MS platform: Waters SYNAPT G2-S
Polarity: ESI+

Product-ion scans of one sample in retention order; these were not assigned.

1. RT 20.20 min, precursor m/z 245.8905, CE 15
(111.8930,38);
(127.8913,38);
(132.9261,46);
(139.8669,50);
(150.9295,49);
(159.0728,45);
(178.8812,100);
(204.9344,48);
(211.8615,50);
(215.0265,55);
(216.9044,58);
(230.1056,38);
(231.0386,40)

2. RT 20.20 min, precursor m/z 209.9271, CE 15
(132.9048,100);
(136.9038,12);
(140.9615,42);
(150.9133,12);
(153.9138,25);
(168.9198,37);
(176.8996,12);
(194.9135,45)

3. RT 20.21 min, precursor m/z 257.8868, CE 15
(130.0470,26);
(140.0658,35);
(156.8880,53);
(157.9034,53);
(164.8833,28);
(171.8534,42);
(171.8605,64);
(172.0741,28);
(172.8663,38);
(173.8709,31);
(180.9205,64);
(182.9216,36);
(198.9294,31);
(200.9233,100);
(201.8557,28);
(210.8955,28);
(216.9434,30);
(220.8851,55)

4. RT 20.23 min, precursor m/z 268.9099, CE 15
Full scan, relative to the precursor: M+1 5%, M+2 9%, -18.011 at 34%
(145.1022,33);
(154.0621,36);
(155.8932,30);
(171.8735,31);
(178.9299,57);
(182.9162,30);
(192.8697,79);
(194.9247,37);
(201.1495,26);
(206.8981,37);
(206.9147,34);
(209.9106,28);
(210.1313,35);
(210.8844,100);
(227.8876,29);
(228.8916,43);
(232.9001,28);
(261.3257,28)

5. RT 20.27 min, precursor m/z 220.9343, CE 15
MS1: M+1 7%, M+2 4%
(111.8925,30);
(120.0550,16);
(122.9710,13);
(130.8979,13);
(131.9138,16);
(132.9041,99);
(133.0244,19);
(133.9137,100);
(135.0454,15);
(146.9707,16);
(150.9124,20);
(151.9226,49);
(153.9149,38);
(156.0960,41);
(157.0995,22);
(157.9940,16);
(176.0811,23);
(202.8922,19)

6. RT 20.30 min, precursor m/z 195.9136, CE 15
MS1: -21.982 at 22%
(106.0664,45);
(108.0531,34);
(120.9560,100);
(137.9810,43);
(138.0632,61);
(138.9538,34);
(145.9067,66);
(156.9751,84);
(190.8482,38)

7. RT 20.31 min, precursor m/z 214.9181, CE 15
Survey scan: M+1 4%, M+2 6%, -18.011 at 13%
(115.0577,32);
(118.9207,49);
(132.9034,53);
(137.0727,40);
(139.8640,32);
(140.9119,62);
(140.9168,28);
(140.9229,100);
(145.0903,74);
(147.0627,34);
(171.1165,47);
(176.9108,36);
(178.9095,60);
(183.0373,83);
(188.0315,36);
(195.7982,38)

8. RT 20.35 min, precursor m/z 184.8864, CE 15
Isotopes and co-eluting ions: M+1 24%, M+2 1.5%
(150.6425,100)

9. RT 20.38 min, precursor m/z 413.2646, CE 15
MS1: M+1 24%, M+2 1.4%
(136.9999,78);
(140.8729,37);
(183.1113,33);
(240.8585,33);
(240.8758,46);
(265.8054,38);
(283.8174,100);
(286.7904,37);
(308.7993,46);
(326.7987,51);
(326.9762,39);
(327.8138,58);
(336.8506,35);
(339.8214,40);
(340.8051,60);
(348.0146,35);
(355.7693,53);
(366.7720,37)

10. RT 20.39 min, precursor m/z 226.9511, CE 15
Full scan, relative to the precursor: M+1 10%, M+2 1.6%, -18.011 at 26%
(108.0440,16);
(109.9683,19);
(132.9047,100);
(132.9194,22);
(133.0845,20);
(133.9098,36);
(134.9013,40);
(149.9030,21);
(149.9081,62);
(150.9080,25);
(151.8622,16);
(157.9254,34);
(167.8733,18);
(167.9178,27);
(168.9246,21);
(185.9258,28);
(194.9767,19);
(216.0908,20)

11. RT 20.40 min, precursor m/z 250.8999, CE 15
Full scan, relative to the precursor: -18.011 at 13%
(128.0667,34);
(132.9037,65);
(132.9146,22);
(133.9021,18);
(133.9143,100);
(150.9140,24);
(150.9183,31);
(151.1444,47);
(151.9216,18);
(152.8662,29);
(152.8737,24);
(167.0709,27);
(172.8915,19);
(187.0444,41);
(187.8259,19);
(200.8087,25);
(200.9263,23);
(223.0777,25)

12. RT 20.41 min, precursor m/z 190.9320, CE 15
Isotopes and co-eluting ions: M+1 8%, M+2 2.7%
(107.0508,28);
(113.9667,19);
(132.9033,98);
(134.8924,15);
(134.9933,21);
(141.9658,39);
(149.8891,16);
(150.9160,100);
(152.9117,37);
(155.9192,37);
(169.1794,20)

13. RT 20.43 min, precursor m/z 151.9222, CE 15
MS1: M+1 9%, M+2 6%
(108.9854,47);
(117.2624,62);
(143.7198,100)

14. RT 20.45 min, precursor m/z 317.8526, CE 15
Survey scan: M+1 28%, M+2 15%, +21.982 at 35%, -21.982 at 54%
(112.9201,59);
(136.1256,78);
(140.9187,53);
(172.8691,56);
(173.8819,91);
(186.8685,69);
(189.8861,66);
(191.8895,59);
(211.8537,91);
(218.8364,59);
(239.8278,59);
(250.8469,59);
(260.8152,66);
(267.8306,69);
(275.8819,53);
(280.8681,66);
(286.7894,100);
(287.8692,69)

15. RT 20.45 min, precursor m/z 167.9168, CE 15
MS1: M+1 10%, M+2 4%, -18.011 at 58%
(122.9579,100);
(140.9690,60)

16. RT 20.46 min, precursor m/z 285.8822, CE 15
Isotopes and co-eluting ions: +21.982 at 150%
(127.8740,3);
(139.8682,4);
(172.8663,4);
(192.8686,5);
(194.8646,4);
(194.8788,4);
(196.8712,5);
(207.8664,5);
(209.8727,100);
(210.1302,4);
(210.8776,21);
(211.8731,7);
(212.8688,18);
(212.8738,4);
(227.8865,5);
(229.8681,3);
(246.8955,4);
(250.8968,12)

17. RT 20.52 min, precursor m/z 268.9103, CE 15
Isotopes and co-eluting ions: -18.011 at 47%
(111.9010,32);
(122.0947,41);
(124.9483,45);
(138.9135,44);
(152.9115,32);
(160.9152,37);
(167.0493,75);
(171.8539,32);
(171.8612,65);
(173.8389,41);
(182.9338,86);
(189.8707,56);
(192.8700,77);
(209.8705,100);
(210.8752,96);
(212.8831,45);
(220.0154,73);
(233.8567,47)

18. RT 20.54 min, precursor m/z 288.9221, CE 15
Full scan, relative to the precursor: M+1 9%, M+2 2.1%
(119.9214,43);
(140.9196,51);
(160.8663,40);
(171.8795,39);
(184.8854,65);
(193.8642,39);
(193.8763,66);
(210.8713,65);
(211.8849,66);
(212.8685,100);
(213.8416,45);
(216.8589,32);
(228.8851,44);
(229.8756,63);
(231.9072,70);
(232.8967,37);
(260.1207,35);
(260.1744,52)

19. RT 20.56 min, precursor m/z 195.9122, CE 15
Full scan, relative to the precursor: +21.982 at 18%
(106.9558,100);
(107.0508,44);
(120.9566,69);
(132.9564,35);
(134.9064,42);
(138.9641,58);
(150.9151,73);
(152.9324,40);
(168.1865,53);
(171.8593,33)

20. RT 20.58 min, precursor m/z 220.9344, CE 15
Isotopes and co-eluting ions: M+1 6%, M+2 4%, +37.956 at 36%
(103.0570,8);
(112.8553,12);
(116.9132,12);
(132.9038,62);
(133.9109,100);
(135.0458,8);
(135.1725,9);
(135.9110,16);
(137.0414,9);
(149.9055,12);
(150.0343,10);
(156.8878,15);
(173.8781,11);
(187.8648,11);
(204.8331,12);
(205.0619,25);
(207.0362,10);
(217.1277,18)

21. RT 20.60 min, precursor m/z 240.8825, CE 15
(117.0685,23);
(126.0847,41);
(133.9122,65);
(135.9078,21);
(136.9038,20);
(139.8682,18);
(149.9087,16);
(150.9163,43);
(151.9249,60);
(162.9112,25);
(172.8634,100);
(177.9087,21);
(198.8373,40);
(199.1365,18);
(206.8996,66);
(212.8201,20);
(224.1550,19);
(228.0905,35)

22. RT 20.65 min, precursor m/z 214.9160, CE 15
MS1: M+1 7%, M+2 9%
(134.9064,100);
(140.9190,41)

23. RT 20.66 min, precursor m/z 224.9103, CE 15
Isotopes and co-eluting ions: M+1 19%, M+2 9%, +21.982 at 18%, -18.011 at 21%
(134.9140,26);
(149.9084,100);
(162.9106,26);
(183.1515,15);
(195.1016,16)

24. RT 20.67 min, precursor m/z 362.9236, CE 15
(140.9170,40);
(144.9323,38);
(153.9022,48);
(194.9032,48);
(199.9104,81);
(200.8000,42);
(212.8943,55);
(221.9367,69);
(222.8291,71);
(229.8582,44);
(230.8533,44);
(252.8472,44);
(252.8806,42);
(266.8313,60);
(292.9139,60);
(299.1829,100);
(307.8061,44);
(316.7966,62)

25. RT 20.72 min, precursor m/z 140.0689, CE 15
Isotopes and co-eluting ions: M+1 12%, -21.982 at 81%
(128.0567,100)

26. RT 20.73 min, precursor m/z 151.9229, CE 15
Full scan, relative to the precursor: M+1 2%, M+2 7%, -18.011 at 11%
(116.9336,100);
(136.9520,68);
(142.2251,77);
(144.5884,68);
(144.6633,64)

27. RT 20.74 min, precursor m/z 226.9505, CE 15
(116.9309,8);
(128.9125,15);
(130.9094,10);
(132.9059,66);
(133.9081,12);
(134.8968,9);
(148.9096,12);
(149.9066,100);
(150.9133,20);
(156.8889,25);
(162.9355,10);
(167.9112,17);
(167.9164,23);
(168.0026,8);
(172.9235,13);
(181.8447,38);
(182.0717,23);
(190.9316,9)

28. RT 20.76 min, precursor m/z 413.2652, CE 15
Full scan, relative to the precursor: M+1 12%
(204.8302,90);
(220.7752,59);
(263.8432,49);
(280.3147,62);
(285.8279,51);
(302.1461,54);
(303.1536,67);
(304.7585,49);
(313.8477,48);
(316.8479,56);
(328.9908,43);
(337.7657,43);
(341.7645,54);
(352.8113,43);
(355.8103,62);
(357.7308,41);
(396.3219,44);
(413.2708,100)

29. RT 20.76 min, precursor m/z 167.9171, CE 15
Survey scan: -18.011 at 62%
(120.9548,48);
(126.8685,52);
(134.9428,100);
(140.9768,71)

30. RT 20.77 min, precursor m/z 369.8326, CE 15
(119.0835,38);
(196.8299,79);
(197.9448,48);
(215.2058,48);
(228.7901,34);
(232.8355,29);
(245.7914,32);
(249.8374,33);
(249.8780,49);
(250.8346,59);
(258.8439,40);
(266.8380,56);
(269.8403,58);
(277.8082,100);
(286.8024,36);
(286.8376,32);
(295.8613,30);
(311.0823,48)

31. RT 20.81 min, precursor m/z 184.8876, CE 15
(118.0549,100);
(119.0541,68)

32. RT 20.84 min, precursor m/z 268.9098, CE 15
(127.8856,86);
(140.9585,43);
(156.9739,49);
(159.0691,54);
(169.0321,43);
(171.8569,86);
(171.8616,40);
(188.9100,58);
(190.9355,57);
(192.8716,100);
(205.9041,48);
(212.8773,74);
(216.9421,42);
(217.8811,42);
(233.8515,52);
(246.9869,42);
(249.1359,62);
(261.7797,52)

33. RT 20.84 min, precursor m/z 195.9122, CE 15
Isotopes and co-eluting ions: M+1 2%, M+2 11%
(120.9511,55);
(124.8946,100);
(129.9112,83);
(132.9147,62);
(134.9004,90);
(135.0822,55);
(136.8957,72);
(138.9521,69);
(150.9147,62);
(150.9751,62);
(153.0892,48);
(156.8902,48);
(162.9152,52);
(170.0729,83);
(180.0808,62)

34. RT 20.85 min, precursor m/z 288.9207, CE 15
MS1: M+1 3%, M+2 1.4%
(111.8702,25);
(118.9274,32);
(144.8688,54);
(150.9155,69);
(154.0873,31);
(160.8667,33);
(164.8697,25);
(170.0721,45);
(208.1246,46);
(210.8797,36);
(211.8691,70);
(212.8702,100);
(216.9359,55);
(228.8850,48);
(229.8725,47);
(233.8616,38);
(244.9035,27);
(252.8971,36)

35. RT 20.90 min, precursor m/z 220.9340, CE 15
(111.0986,20);
(111.8915,53);
(113.9084,16);
(131.9326,35);
(132.9021,16);
(133.9114,100);
(134.9163,22);
(136.9186,22);
(146.9262,27);
(150.9079,18);
(151.9142,31);
(151.9225,23);
(173.9330,27);
(183.9196,21);
(185.9257,16);
(213.0498,51)

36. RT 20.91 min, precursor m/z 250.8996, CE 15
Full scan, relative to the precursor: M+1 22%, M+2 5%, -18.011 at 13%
(128.8708,26);
(129.8990,13);
(132.9032,100);
(133.8737,17);
(133.9050,26);
(133.9131,34);
(149.9038,20);
(149.9101,22);
(150.9083,24);
(151.9184,45);
(167.9181,19);
(168.9264,30);
(172.9888,17);
(184.0293,15);
(185.9316,21);
(191.1411,14);
(194.9037,18);
(199.0585,16)

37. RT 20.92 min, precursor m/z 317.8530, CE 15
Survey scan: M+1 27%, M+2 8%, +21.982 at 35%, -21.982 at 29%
(127.8630,67);
(128.8727,44);
(162.9385,36);
(178.8277,39);
(186.8775,38);
(199.8178,58);
(209.8749,51);
(215.1827,38);
(215.8245,41);
(233.8338,100);
(234.8293,43);
(234.8419,60);
(248.8566,99);
(254.8716,63);
(255.9997,38);
(256.8152,39);
(269.8405,36);
(279.1746,38)

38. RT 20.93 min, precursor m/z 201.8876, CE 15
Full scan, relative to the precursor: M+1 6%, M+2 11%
(116.9298,22);
(132.9022,100);
(137.9576,28);
(167.9158,45);
(172.0759,34)

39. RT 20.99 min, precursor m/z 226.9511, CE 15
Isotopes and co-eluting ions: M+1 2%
(103.9634,18);
(128.0514,14);
(128.8952,25);
(132.9016,63);
(133.9153,37);
(134.9048,14);
(149.9068,100);
(155.9025,37);
(156.8870,27);
(156.8935,40);
(157.0971,15);
(165.9259,25);
(167.9193,43);
(171.8999,17);
(179.1576,16);
(187.0693,16);
(193.9127,16);
(204.8363,14)

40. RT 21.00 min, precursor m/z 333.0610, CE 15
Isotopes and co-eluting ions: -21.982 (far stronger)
(103.0232,60);
(133.9033,65);
(185.8899,54);
(187.8348,62);
(199.8326,100);
(204.8300,52);
(210.8258,100);
(213.8513,58);
(214.9144,100);
(233.8340,67);
(238.8673,83);
(252.8331,71);
(255.8810,73);
(258.8392,65);
(267.8484,56);
(271.8507,88);
(289.8577,60);
(325.8819,67)

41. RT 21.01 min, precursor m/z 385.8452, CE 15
(178.0744,57);
(180.8938,50);
(191.8489,57);
(199.8676,48);
(201.2338,46);
(206.8242,67);
(223.8020,57);
(228.7998,59);
(256.0937,54);
(259.7845,100);
(264.7932,89);
(271.9748,48);
(283.8435,57);
(301.8385,67);
(304.8659,91);
(308.7955,89);
(312.9502,63);
(321.8223,57)

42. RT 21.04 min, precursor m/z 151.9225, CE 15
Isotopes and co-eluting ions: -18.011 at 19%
(104.6092,100);
(112.3648,59);
(112.9388,89);
(113.9674,74)

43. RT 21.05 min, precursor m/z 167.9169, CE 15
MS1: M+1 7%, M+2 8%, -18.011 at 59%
(113.8629,100);
(121.6312,73);
(122.9547,95);
(142.6115,68)

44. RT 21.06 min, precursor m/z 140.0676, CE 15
(100.9553,100)

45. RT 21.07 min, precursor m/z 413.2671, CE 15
(204.8345,100);
(211.8424,47);
(234.7820,39);
(263.8111,39);
(264.7811,31);
(271.7938,43);
(290.8797,56);
(299.8180,49);
(301.1392,37);
(311.8029,37);
(322.7691,32);
(327.8174,32);
(337.7618,31);
(338.8301,33);
(352.8168,43);
(355.8087,52);
(361.7801,32);
(398.3220,32)

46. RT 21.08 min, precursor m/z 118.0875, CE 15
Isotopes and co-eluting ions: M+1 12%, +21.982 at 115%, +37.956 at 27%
(108.6601,100)

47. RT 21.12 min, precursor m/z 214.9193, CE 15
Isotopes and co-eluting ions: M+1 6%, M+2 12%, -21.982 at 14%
(128.9337,100);
(130.9063,74);
(173.8713,96);
(175.0729,100)

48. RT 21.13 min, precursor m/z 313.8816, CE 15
(166.8980,44);
(169.8666,44);
(171.8611,52);
(173.8353,41);
(173.8569,38);
(187.8306,59);
(189.0168,33);
(205.0358,48);
(205.8415,48);
(209.8351,37);
(209.8736,100);
(210.8828,61);
(212.8424,59);
(226.8829,35);
(246.8590,48);
(249.8069,46);
(251.8416,33);
(298.8928,37)

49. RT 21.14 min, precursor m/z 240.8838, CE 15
(132.9056,100);
(133.9129,55);
(149.9072,29);
(151.9044,31);
(156.8929,38);
(160.9111,34);
(167.9147,81);
(172.8608,90);
(180.9176,34);
(187.8558,33);
(190.8723,36);
(192.0294,48);
(196.0767,74);
(203.9207,41);
(206.8805,48);
(211.0447,48);
(212.1446,36);
(216.8674,90)

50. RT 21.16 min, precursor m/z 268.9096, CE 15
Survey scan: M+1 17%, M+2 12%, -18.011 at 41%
(105.9637,57);
(115.0429,59);
(125.1115,31);
(127.0851,39);
(133.9056,36);
(135.0038,50);
(154.8894,34);
(155.8580,74);
(174.9906,50);
(198.9320,60);
(201.8910,100);
(204.0394,47);
(204.9062,57);
(208.9204,39);
(209.8747,58);
(210.8829,70);
(231.8616,91);
(250.0776,64)

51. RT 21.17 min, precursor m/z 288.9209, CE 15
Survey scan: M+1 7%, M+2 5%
(124.9630,28);
(128.8734,30);
(149.9109,39);
(160.8723,23);
(172.8624,39);
(184.8861,61);
(187.8861,29);
(189.0675,31);
(191.8610,29);
(194.8669,24);
(210.8732,38);
(210.8796,31);
(212.8692,100);
(212.8747,51);
(229.8713,67);
(229.8879,42);
(231.8605,31);
(232.8295,42)

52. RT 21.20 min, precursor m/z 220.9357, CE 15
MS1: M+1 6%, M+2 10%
(111.8915,17);
(116.0632,22);
(118.9221,12);
(133.9083,17);
(133.9141,100);
(137.8962,14);
(142.0152,22);
(153.9138,12);
(156.9422,14);
(162.8297,18);
(170.1254,9);
(178.9095,19);
(203.0105,31);
(204.0800,19);
(207.0356,23)

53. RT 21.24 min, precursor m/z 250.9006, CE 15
(119.9113,30);
(132.9054,100);
(133.9047,61);
(149.9071,92);
(150.9155,25);
(152.8756,29);
(152.9218,50);
(153.9028,25);
(167.9165,38);
(168.9044,21);
(171.8534,32);
(179.0849,23);
(179.9136,28);
(191.8637,28);
(191.9243,22);
(192.9767,25);
(213.9503,32);
(242.9286,26)

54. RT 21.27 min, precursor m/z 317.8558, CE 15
(109.0774,62);
(133.0294,58);
(169.0183,100);
(184.8899,98);
(185.9526,60);
(191.0747,50);
(198.8913,79);
(202.0929,48);
(218.8660,46);
(221.1563,73);
(228.8835,50);
(237.8491,83);
(242.8625,67);
(256.8152,62);
(258.8477,73);
(262.8606,62);
(266.8656,67);
(278.8536,81)

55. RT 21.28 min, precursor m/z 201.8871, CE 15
(103.9575,47);
(142.8719,77);
(142.9264,53);
(149.9084,100);
(152.8953,53)

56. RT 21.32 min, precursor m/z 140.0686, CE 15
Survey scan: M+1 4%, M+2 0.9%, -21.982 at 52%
(103.9731,100);
(140.0690,94)

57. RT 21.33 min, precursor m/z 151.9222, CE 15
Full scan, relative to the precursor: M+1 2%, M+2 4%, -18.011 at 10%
(127.4870,100)

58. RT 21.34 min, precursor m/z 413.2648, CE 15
(119.0871,57);
(216.9398,42);
(222.9131,55);
(244.7964,37);
(249.2151,100);
(252.8145,38);
(260.7929,45);
(292.0648,38);
(297.8743,45);
(305.8503,57);
(307.8636,40);
(311.8126,51);
(354.8007,54);
(355.8064,60);
(360.3262,37);
(367.3834,38);
(367.7613,45);
(397.7928,46)

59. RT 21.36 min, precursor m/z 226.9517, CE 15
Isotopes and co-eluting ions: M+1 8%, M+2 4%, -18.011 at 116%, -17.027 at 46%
(118.0686,10);
(132.9055,100);
(133.9131,8);
(140.1444,8);
(140.9113,18);
(141.0650,7);
(149.9025,9);
(149.9084,28);
(150.9156,12);
(156.8888,8);
(160.8834,12);
(166.9299,7);
(167.9225,15);
(174.0104,10);
(189.8712,11);
(199.1479,7);
(206.9115,12);
(207.2274,16)

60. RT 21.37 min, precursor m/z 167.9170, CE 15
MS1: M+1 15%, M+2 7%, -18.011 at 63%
(104.9599,74);
(111.1407,85);
(111.8916,100)
